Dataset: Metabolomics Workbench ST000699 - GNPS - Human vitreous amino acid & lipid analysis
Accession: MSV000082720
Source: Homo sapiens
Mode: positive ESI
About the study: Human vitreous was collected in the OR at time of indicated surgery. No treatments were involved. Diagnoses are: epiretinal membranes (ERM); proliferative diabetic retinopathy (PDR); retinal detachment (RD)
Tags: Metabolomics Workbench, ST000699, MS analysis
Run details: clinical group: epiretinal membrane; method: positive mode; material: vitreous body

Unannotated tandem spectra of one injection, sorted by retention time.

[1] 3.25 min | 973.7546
973.7659 = 1.000
689.4969 = 0.796
629.4801 = 0.261
913.7646 = 0.074
913.7313 = 0.072
931.7482 = 0.067
615.4556 = 0.048
615.4761 = 0.036
437.2549 = 0.027
647.4888 = 0.022
647.5060 = 0.021
956.4453 = 0.018
707.5034 = 0.013
629.5330 = 0.012
970.6813 = 0.012
869.5402 = 0.012
633.4799 = 0.010
869.5049 = 0.009

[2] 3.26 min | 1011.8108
667.5153 = 1.000
1011.8073 = 0.692
951.7050 = 0.115
951.7853 = 0.108
727.5385 = 0.092
951.7462 = 0.054
727.4664 = 0.047
685.5359 = 0.038
668.5234 = 0.034
323.2262 = 0.020
891.7881 = 0.020
309.2128 = 0.017
685.5090 = 0.016
383.2507 = 0.015
443.2596 = 0.012
635.4850 = 0.012
607.4831 = 0.012
727.4064 = 0.010

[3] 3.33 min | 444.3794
444.3762 = 1.000
59.0625 = 0.747
324.2277 = 0.541
342.2379 = 0.219
427.3081 = 0.190
323.2236 = 0.112
310.2177 = 0.104
342.2795 = 0.081
384.2531 = 0.073
409.2537 = 0.050
315.1724 = 0.050
384.2815 = 0.049
341.2424 = 0.046
327.2170 = 0.045
59.0844 = 0.043
427.3995 = 0.039
309.2065 = 0.038
381.3392 = 0.036
314.0022 = 0.033
102.1260 = 0.025
341.2304 = 0.023
156.9595 = 0.016
149.0242 = 0.015

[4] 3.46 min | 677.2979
553.2007 = 1.000
422.9872 = 0.655
492.8262 = 0.472
490.9137 = 0.471
404.8738 = 0.427
570.8818 = 0.254
392.2918 = 0.210

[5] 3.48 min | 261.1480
98.9761 = 1.000
158.9937 = 0.457
160.0004 = 0.321
140.0036 = 0.253
200.0253 = 0.239
99.9800 = 0.233
141.0098 = 0.230
178.0498 = 0.129
116.9847 = 0.105
54.9877 = 0.072
159.0312 = 0.061
142.8303 = 0.058
201.0664 = 0.034
159.0223 = 0.030

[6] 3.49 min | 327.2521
327.2526 = 1.000
127.1104 = 0.205
310.3048 = 0.183
215.0222 = 0.147
266.9713 = 0.119
233.0345 = 0.095
57.0732 = 0.082
98.9825 = 0.072
251.0653 = 0.049
228.0885 = 0.047
109.1019 = 0.043
137.0200 = 0.036
204.9383 = 0.030
77.0507 = 0.027
152.0608 = 0.025
59.0650 = 0.024
251.0384 = 0.016
153.0662 = 0.013
83.0836 = 0.009

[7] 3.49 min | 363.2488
363.2462 = 1.000
251.1268 = 0.151
328.2537 = 0.141
201.1455 = 0.105
138.9955 = 0.087
202.1516 = 0.077
240.9074 = 0.069
232.9882 = 0.060
204.9409 = 0.056
259.0010 = 0.048
149.0248 = 0.036
242.9769 = 0.031
222.8720 = 0.029
328.2779 = 0.018
240.9911 = 0.015

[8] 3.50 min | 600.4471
600.4470 = 1.000
177.0902 = 0.396
439.3748 = 0.163
411.3424 = 0.158
327.2532 = 0.091
355.2817 = 0.086
383.3169 = 0.036
135.0816 = 0.021
102.1280 = 0.018

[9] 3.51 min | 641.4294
219.1712 = 1.000
535.2041 = 0.130
251.1883 = 0.045
250.1849 = 0.045

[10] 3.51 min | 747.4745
618.3174 = 1.000
747.4670 = 0.439
506.1902 = 0.414
674.3745 = 0.414
562.2490 = 0.312
730.4360 = 0.177
438.2008 = 0.128
177.0898 = 0.083
276.0959 = 0.081
544.2429 = 0.053
562.2794 = 0.050
600.2855 = 0.045
382.1389 = 0.039
600.3102 = 0.038
413.2728 = 0.035
488.1748 = 0.034
456.2190 = 0.033
400.1414 = 0.030
163.1079 = 0.029
400.1609 = 0.027
294.1086 = 0.027
506.2362 = 0.022
178.0931 = 0.022
548.3111 = 0.018
548.3574 = 0.018
382.1234 = 0.015
616.3065 = 0.014
250.1102 = 0.012

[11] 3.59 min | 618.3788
618.3802 = 1.000
88.1133 = 0.295
88.0727 = 0.034
413.2702 = 0.026
413.2848 = 0.026
531.2844 = 0.020
119.0824 = 0.019
601.2990 = 0.011

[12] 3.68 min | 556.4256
556.4288 = 1.000
177.0916 = 0.367
371.2226 = 0.151
373.0939 = 0.093
539.3916 = 0.088
371.2015 = 0.080
395.2856 = 0.072
395.2729 = 0.048
357.0684 = 0.039
133.0840 = 0.030
133.0669 = 0.028
538.4224 = 0.024
496.2156 = 0.023
207.0382 = 0.022
89.0596 = 0.019
73.0477 = 0.018
414.2756 = 0.018
117.0941 = 0.017
494.2353 = 0.011
119.0876 = 0.009
157.1072 = 0.006
